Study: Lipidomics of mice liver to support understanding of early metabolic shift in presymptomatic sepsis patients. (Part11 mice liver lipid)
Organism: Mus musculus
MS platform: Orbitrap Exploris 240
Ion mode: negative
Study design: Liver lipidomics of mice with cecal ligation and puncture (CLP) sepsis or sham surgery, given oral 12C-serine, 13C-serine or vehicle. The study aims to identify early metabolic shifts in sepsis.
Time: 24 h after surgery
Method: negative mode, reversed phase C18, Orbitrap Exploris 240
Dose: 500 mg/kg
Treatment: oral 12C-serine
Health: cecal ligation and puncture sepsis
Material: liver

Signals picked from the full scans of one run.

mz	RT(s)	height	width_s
257.819	332	1.5e5	77
806.135	332	1.5e5	5
1077.451	332	8.1e4	4
857.132	332	2.9e5	5
1061.479	332	1.1e5	7
878.032	332	1.1e5	6
1009.135	338	9.4e4	6
818.555	338	1.5e5	7
1072.505	338	1.3e5	9
1010.534	338	1.1e5	7
492.109	339	1.3e5	62
1008.148	339	8.0e4	5
1000.508	340	9.7e4	5
957.152	340	6.7e4	5
893.155	340	2.9e5	6
1004.519	340	2.1e5	7
864.531	340	1.7e5	7
1019.509	340	1.2e5	6
1073.509	340	8.5e4	7
543.224	340	7.7e4	9
348.984	340	7.0e4	11
951.521	341	3.8e5	6
804.479	341	2.5e5	12
502.138	341	2.0e5	11
1013.491	341	2.0e5	7
866.449	341	1.9e5	7
872.467	341	1.4e5	7
512.166	341	1.0e5	11
203.074	341	8.7e4	8
203.087	342	2.3e5	8
964.478	342	1.3e5	5
1081.477	342	1.2e5	6
1031.463	342	1.2e5	6
201.071	342	9.7e4	9
421.226	342	9.4e4	13
1099.450	342	9.2e4	6
960.521	342	8.6e4	8
818.450	342	7.8e4	7
790.146	342	7.1e4	3
999.503	342	7.0e4	8
